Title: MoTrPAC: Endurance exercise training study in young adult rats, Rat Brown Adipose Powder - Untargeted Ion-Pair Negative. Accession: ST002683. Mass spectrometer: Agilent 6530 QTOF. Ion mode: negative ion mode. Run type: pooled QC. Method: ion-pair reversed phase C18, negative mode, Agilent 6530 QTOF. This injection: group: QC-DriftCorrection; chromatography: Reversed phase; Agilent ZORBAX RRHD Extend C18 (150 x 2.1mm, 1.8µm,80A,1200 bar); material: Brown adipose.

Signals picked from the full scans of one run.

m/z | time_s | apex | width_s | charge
283.265 | 399 | 2.5e3 | 28 | -
507.134 | 399 | 2.3e3 | 4 | -
382.992 | 399 | 2.3e3 | 6 | -
383.051 | 399 | 2.3e3 | 5 | -
481.026 | 399 | 2.2e3 | 4 | -
1037.932 | 400 | 1.1e4 | 5 | 1
1051.947 | 400 | 1.0e4 | 5 | 1
130.945 | 400 | 9.3e3 | 13 | -
141.017 | 400 | 9.2e3 | 14 | -
443.074 | 400 | 8.7e3 | 6 | 1
461.047 | 400 | 4.2e3 | 11 | -
301.056 | 400 | 4.0e3 | 6 | -
92.929 | 400 | 3.8e3 | 7 | -
431.148 | 400 | 3.2e3 | 5 | -
263.036 | 400 | 3.0e3 | 7 | -
599.027 | 400 | 2.8e3 | 6 | -
958.976 | 400 | 2.6e3 | 8 | -
449.091 | 400 | 2.6e3 | 5 | -
307.068 | 400 | 2.4e3 | 5 | -
1017.971 | 400 | 2.4e3 | 16 | -
421.010 | 400 | 2.3e3 | 6 | -
629.039 | 400 | 2.1e3 | 4 | -
390.993 | 400 | 2.1e3 | 4 | -
385.051 | 401 | 4.3e3 | 4 | -
255.233 | 401 | 2.5e3 | 22 | -
342.028 | 401 | 2.1e3 | 11 | -
103.041 | 402 | 5.8e3 | 4 | -
397.080 | 402 | 5.1e3 | 4 | -
432.982 | 402 | 4.0e3 | 4 | -
401.025 | 402 | 3.9e3 | 12 | -
417.006 | 402 | 3.6e3 | 14 | -
395.007 | 402 | 2.3e3 | 6 | -
511.018 | 402 | 2.2e3 | 5 | -
468.998 | 402 | 2.1e3 | 8 | -
350.978 | 403 | 1.0e4 | 6 | 1
290.965 | 403 | 7.4e3 | 6 | -
713.047 | 403 | 7.1e3 | 6 | -
421.069 | 403 | 6.7e3 | 4 | -
484.959 | 403 | 6.4e3 | 7 | -
274.992 | 403 | 5.5e3 | 10 | -
